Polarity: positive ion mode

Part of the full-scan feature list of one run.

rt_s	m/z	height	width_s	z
1026	112.016	1.3e1	7	-
1026	606.600	2.9e1	6	-
1026	102.094	1.6e1	6	-
1026	563.534	1.5e1	4	-
1026	688.669	1.4e1	4	-
1026	665.446	1.2e1	4	-
1026	147.933	1.2e1	7	-
1026	927.254	9.1e0	4	-
1026	365.882	6.1e0	7	-
1027	229.144	1.7e1	5	-
1027	675.657	9.1e0	4	-
1027	145.986	7.1e0	8	-
1027	592.584	3.5e1	5	-
1027	608.626	2.6e1	4	-
1027	588.547	2.1e1	7	-
1027	575.421	1.8e1	4	-
1027	766.575	7.1e0	4	-
1028	694.517	3.4e1	5	-
1028	750.523	2.8e1	6	-
1028	664.451	2.7e1	4	-
1028	602.565	1.4e1	5	-
1028	331.216	1.2e1	3	-
1028	642.603	1.2e1	3	-
1028	661.644	9.1e0	5	-
1029	630.594	1.9e1	5	-
1029	652.681	1.7e1	6	-
1029	129.987	1.6e1	4	-
1029	556.454	9.1e0	6	-
1029	479.440	7.1e0	8	-
1029	552.547	3.7e1	6	-
1029	129.991	2.0e1	13	-
1029	512.533	1.7e1	3	-
1029	672.638	1.6e1	5	-
1029	539.547	8.4e0	4	-
1029	692.148	7.2e0	6	-
1029	140.996	5.1e0	4	-
1030	576.563	2.6e1	7	-
1030	595.591	1.8e1	4	-
1030	124.088	1.4e1	4	-
1030	570.590	1.4e1	3	-
1030	631.594	1.3e1	8	-
1030	538.532	2.5e1	8	-
1030	149.935	1.5e1	3	-
1030	656.595	9.1e0	3	-
1031	596.608	2.4e1	7	-
1031	675.680	1.3e1	4	-
1031	690.677	1.2e1	5	-
1031	469.940	7.1e0	5	-
1031	689.172	3.7e1	5	-
1031	664.696	2.0e1	3	-
1031	674.653	1.5e1	7	-
1031	112.112	1.0e1	8	-
1032	554.554	2.5e1	6	-
1032	470.466	1.0e1	3	-
1032	110.021	6.1e0	4	-
1032	170.098	1.4e1	5	-
1032	250.183	1.1e1	5	-
1032	525.536	1.0e1	4	-
1033	604.584	2.9e1	13	-
1033	217.106	2.2e1	3	-
1033	712.250	1.8e1	4	-
1033	623.630	1.5e1	4	-
1033	575.543	1.1e1	2	-
1033	649.653	1.0e1	7	-
1033	112.021	9.2e0	4	-
1034	618.598	3.6e1	5	-
1034	580.575	3.5e1	4	-
1034	510.495	1.9e1	6	-
1034	139.988	1.2e1	8	-
1034	421.341	1.1e1	6	-
1034	547.504	1.0e1	6	-
1034	182.194	3.2e1	10	-
1034	590.578	2.6e1	8	-
1034	1004.250	2.2e1	6	-
1034	546.512	1.7e1	5	-
1034	147.939	1.5e1	3	-
1034	102.092	1.5e1	5	-
1034	393.297	1.4e1	5	-
1034	645.627	9.5e0	5	-
1035	103.957	3.0e1	22	-
1035	660.650	1.7e1	4	-
1035	685.424	1.4e1	3	-
1035	274.170	1.2e1	6	-
1035	679.710	9.1e0	4	-
1035	701.708	7.1e0	5	-
1035	610.627	2.2e1	2	-
1036	578.564	3.3e1	15	-
1036	217.110	2.2e1	4	-
1036	419.323	1.8e1	8	-
1036	666.684	1.3e1	5	-
1036	570.458	1.2e1	5	-
1036	112.087	1.2e1	9	-
1036	506.465	1.0e1	7	-
1037	487.371	3.5e1	3	-
1037	594.610	2.8e1	6	-
1037	619.455	1.5e1	6	-
1037	537.177	6.1e0	4	-
1037	631.613	1.2e1	5	-
1038	636.639	2.5e1	4	-
1038	537.513	1.0e1	7	-
1038	575.418	2.0e1	10	-
1038	129.991	1.9e1	4	-
1038	534.514	1.5e1	4	-
1038	526.443	1.3e1	5	-
1039	592.590	3.1e1	3	-
1039	265.970	2.7e1	10	-
1039	570.599	7.1e0	3	-
1039	105.956	1.7e1	4	-
1039	676.667	1.6e1	7	-
1039	609.608	1.6e1	3	-
1039	551.544	1.5e1	5	-
1039	542.571	1.2e1	5	-
1039	506.473	1.0e1	8	-
1040	355.284	3.5e1	5	-
1040	665.670	1.3e1	4	-
1040	623.639	1.6e1	7	-
1040	112.087	1.2e1	4	-
1041	393.316	1.1e1	5	-
1041	197.974	6.1e0	6	-
1041	399.303	2.4e1	4	-
1041	510.510	2.2e1	9	-
1041	648.657	2.0e1	5	-
1041	630.606	2.0e1	5	-
1041	664.674	1.4e1	5	-
1041	611.637	1.0e1	3	-
1041	514.521	6.1e0	5	-
1041	501.429	4.1e0	3	-
1042	590.572	3.4e1	8	-
1042	554.574	1.7e1	4	-
1042	661.640	1.1e1	3	-
1042	182.193	3.2e1	9	-
1042	141.961	2.7e1	10	-
1042	570.460	1.4e1	3	-
1042	252.884	7.1e0	7	-
1043	582.597	2.5e1	11	-
1043	524.522	2.4e1	8	-
1043	406.336	2.0e1	3	-
1043	632.599	2.1e1	4	-
1043	623.631	1.7e1	3	-
1043	157.086	1.4e1	8	-
1043	555.557	1.2e1	4	-
1043	619.442	1.1e1	4	-
1043	112.019	9.1e0	6	-
1044	593.584	1.5e1	4	-
1044	526.430	9.1e0	2	-
1044	687.657	5.1e0	4	-
1044	562.547	2.3e1	7	-
1044	536.523	2.2e1	8	-
1044	660.645	2.2e1	8	-
1045	265.964	3.0e1	2	-
1045	609.620	1.8e1	7	-
1045	647.636	8.1e0	5	-
1045	145.978	4.1e0	5	-
1045	508.486	1.8e1	5	-
1045	635.637	1.6e1	6	-
1045	661.670	1.0e1	4	-
1045	504.440	5.2e0	3	-
1046	566.566	3.5e1	10	-
1046	702.693	9.2e0	7	-
1046	488.389	9.1e0	5	-
1046	564.554	3.0e1	16	-
1046	525.529	1.2e1	6	-
1046	518.473	9.5e0	6	-
1047	173.084	1.0e1	5	-
1047	576.559	2.3e1	5	-
1047	568.583	2.0e1	7	-
1048	646.630	2.0e1	4	-
1048	537.509	8.2e0	5	-
1048	610.204	5.1e0	4	-
1049	606.589	3.6e1	9	-
1049	217.109	2.4e1	8	-
1049	331.207	1.1e1	4	-
1049	301.154	9.1e0	4	-
1049	590.566	2.7e1	8	-
1049	129.993	2.0e1	4	-
1049	574.522	1.8e1	4	-
1049	526.538	1.8e1	11	-
1049	660.652	1.3e1	4	-
1049	673.639	8.1e0	4	-
1049	668.605	7.4e0	4	-
1050	594.599	3.6e1	10	-
1050	634.627	3.0e1	14	-
1050	592.582	2.9e1	8	-
1050	553.556	1.2e1	7	-
1050	551.546	9.1e0	4	-
1050	604.582	2.5e1	9	-
1050	621.597	1.2e1	5	-
1050	663.474	1.1e1	7	-
1050	670.606	9.1e0	4	-
1051	576.546	2.2e1	6	-
1051	540.559	1.9e1	7	-
1051	623.631	1.5e1	5	-
1051	197.986	5.1e0	3	-
1052	620.612	3.2e1	12	-
1052	182.975	2.1e1	5	-
1052	560.521	1.5e1	5	-
1052	124.091	1.4e1	5	-
1052	619.610	1.1e1	6	-
1052	617.588	1.0e1	4	-
1052	184.983	1.0e1	3	-
1052	102.091	1.7e1	4	-
1052	603.569	1.1e1	4	-
1053	548.515	2.0e1	8	-
1053	654.608	1.1e1	4	-
1053	514.531	7.1e0	5	-
1053	540.550	2.7e1	4	-
1054	622.637	3.2e1	3	-
1054	596.608	2.0e1	8	-
1054	636.644	2.0e1	7	-
1054	546.523	1.4e1	4	-
1054	565.551	1.3e1	6	-
1054	580.569	2.9e1	5	-
1054	510.514	1.6e1	4	-
1054	556.594	1.1e1	5	-
1054	635.619	1.0e1	4	-
1054	110.020	8.1e0	6	-
1055	550.532	2.3e1	6	-
1055	217.109	2.2e1	4	-
1055	157.085	1.1e1	10	-
1055	652.681	1.0e1	10	-
1055	638.656	9.1e0	5	-
1056	112.086	1.5e1	5	-
1056	232.019	2.9e1	3	-
1056	147.987	1.7e1	3	-
1056	530.842	1.7e1	3	-
1056	304.980	1.2e1	4	-
1057	662.657	2.4e1	12	-
1057	591.574	1.4e1	7	-
1057	607.588	1.4e1	4	-
1057	773.822	1.0e1	9	-
1057	932.765	8.1e0	6	-
1057	734.804	2.2e1	5	-
1057	676.660	1.8e1	5	-
1057	672.649	1.3e1	5	-
1057	598.827	9.1e0	5	-
1058	562.536	2.1e1	8	-
1058	666.827	2.0e1	3	-
1058	673.880	1.8e1	3	-
1058	690.692	1.4e1	5	-
1058	809.849	1.3e1	4	-
1059	646.631	2.3e1	5	-
1059	568.574	2.3e1	6	-
1059	608.605	3.0e1	4	-
1059	741.877	2.5e1	4	-
1059	564.558	2.4e1	3	-
1059	809.872	1.6e1	5	-
1059	870.761	1.6e1	3	-
1059	672.620	9.1e0	4	-
1060	217.105	2.3e1	4	-
1060	650.659	2.2e1	5	-
1060	129.989	2.7e1	11	-
1060	526.533	1.5e1	3	-
1060	674.646	1.4e1	3	-
1060	250.180	1.2e1	4	-
1061	610.466	1.8e1	4	-
1061	530.848	1.6e1	4	-
1061	634.884	3.8e1	6	-
1061	673.892	1.4e1	4	-
1061	877.838	1.3e1	5	-
1061	304.975	1.2e1	4	-
1061	665.678	7.1e0	3	-
1062	566.571	3.0e1	8	-
1062	564.550	2.7e1	3	-
1062	401.943	2.0e1	3	-
1062	554.568	1.9e1	6	-
1062	658.632	1.7e1	3	-
1062	609.615	1.7e1	6	-
1062	512.525	1.2e1	6	-
1062	632.620	2.3e1	6	-
1062	605.909	1.8e1	5	-
1062	637.640	1.3e1	5	-
1062	712.887	8.1e0	4	-
1063	696.668	6.1e0	5	-
1063	602.566	2.2e1	14	-
1063	1006.768	1.0e1	3	-
1064	552.557	3.7e1	6	-
1064	634.641	3.6e1	9	-
1064	576.556	3.0e1	4	-
1064	581.576	2.0e1	4	-
1064	644.602	1.8e1	9	-
1064	678.680	1.3e1	3	-
1064	663.675	1.2e1	5	-
1064	604.585	3.0e1	5	-
1064	568.580	2.8e1	6	-
1064	534.515	1.8e1	4	-
1064	102.093	8.1e0	3	-
1065	540.551	2.8e1	4	-
1065	621.622	2.1e1	7	-
1065	553.550	1.5e1	3	-
1065	642.590	1.3e1	6	-
1065	506.457	1.2e1	6	-
1065	677.673	7.1e0	5	-
1065	362.935	3.7e1	3	-
1065	538.547	2.4e1	4	-
1065	406.334	1.6e1	7	-
1065	623.645	1.4e1	3	-
1066	578.562	3.3e1	20	-
1066	618.592	2.7e1	5	-
1066	662.693	1.4e1	4	-
1066	841.797	7.1e0	4	-
1066	644.615	1.8e1	10	-
1066	530.837	1.7e1	4	-
1066	141.964	1.6e1	6	-
1066	597.614	1.3e1	5	-
1067	592.591	3.6e1	10	-
1067	229.140	1.4e1	4	-
1068	331.220	1.1e1	6	-
1068	648.656	2.7e1	3	-
1069	635.646	1.8e1	7	-
1069	646.650	3.3e1	4	-
1069	482.822	1.6e1	5	-
1070	261.878	3.4e1	3	-
1070	658.652	1.8e1	4	-
1071	126.964	3.7e1	4	-
1071	110.522	3.7e1	5	-
1071	158.002	2.5e1	5	-
1071	127.461	1.8e1	3	-
1072	358.811	3.5e1	5	-
1072	109.021	2.5e1	13	-
1072	108.965	1.5e1	3	-
1073	391.800	2.6e1	6	-
1073	122.965	1.2e1	3	-
1073	392.794	1.1e1	5	-
1073	225.895	9.3e0	6	-
1073	125.970	2.7e1	6	-
1073	625.653	6.1e0	4	-
1074	137.991	1.7e1	6	-
1074	434.718	2.0e1	6	-
1074	124.956	1.5e1	11	-
1074	117.960	1.4e1	4	-
1075	125.473	1.4e1	8	-
1075	435.731	1.3e1	5	-
1075	121.965	1.0e1	6	-
1075	248.864	1.3e1	3	-
1076	146.978	3.0e1	10	-
1076	418.798	1.2e1	5	-
1076	206.936	8.1e0	5	-
1076	454.788	1.6e1	4	-
1076	113.019	1.5e1	5	-
1076	145.982	1.4e1	4	-
1077	300.906	3.7e1	4	-
1077	138.995	3.0e1	3	-
1077	129.959	2.5e1	7	-
1077	127.457	1.6e1	9	-
1077	507.739	7.1e0	4	-
1077	271.897	2.7e1	5	-
1077	244.874	2.2e1	6	-
1077	595.646	1.2e1	6	-
1078	263.875	3.8e1	5	-
1078	300.901	3.4e1	8	-
1078	117.937	2.7e1	11	-
1078	206.435	1.4e1	10	-
1078	122.968	1.3e1	5	-
1078	276.902	2.7e1	4	-
1078	230.883	2.2e1	4	-
1078	365.806	1.2e1	3	-
1078	113.017	1.0e1	5	-
1079	136.462	1.6e1	8	-
1079	125.469	1.1e1	7	-
1079	185.920	2.2e1	6	-
1079	152.999	2.1e1	9	-
1079	208.420	1.1e1	4	-
1079	105.963	1.0e1	4	-
1079	151.960	9.6e0	6	-
1079	382.794	5.1e0	5	-
1080	406.798	3.3e1	12	-
1080	102.015	7.5e0	2	-
1080	155.990	3.3e1	6	-
1080	131.971	3.2e1	6	-
1080	285.898	2.6e1	6	-
1080	176.975	1.7e1	6	-
1080	160.968	1.6e1	9	-
1080	112.520	9.7e0	5	-
1081	184.985	3.5e1	6	-
1081	525.713	2.7e1	3	-
1081	642.656	1.2e1	8	-
1081	332.883	7.1e0	4	-
1081	317.347	7.1e0	5	-
1081	552.647	8.1e0	6	-
1082	201.008	3.4e1	3	-
1082	199.990	2.1e1	6	-
1082	409.790	2.0e1	5	-
1082	217.867	1.4e1	5	-
1082	285.892	2.9e1	5	-
1082	288.897	2.5e1	7	-
1082	102.013	8.7e0	2	-
1083	149.958	2.8e1	4	-
1083	127.965	1.2e1	5	-
1083	425.788	7.5e0	5	-
1083	225.884	6.1e0	6	-
1083	242.890	1.7e1	5	-
1083	176.981	1.4e1	3	-
1084	299.913	2.9e1	5	-
1084	597.649	2.6e1	5	-
1084	138.990	1.5e1	5	-
1084	117.933	1.4e1	5	-
1084	148.474	8.1e0	3	-
1084	560.696	5.1e0	4	-
1085	361.797	1.7e1	5	-
1085	507.747	1.1e1	3	-
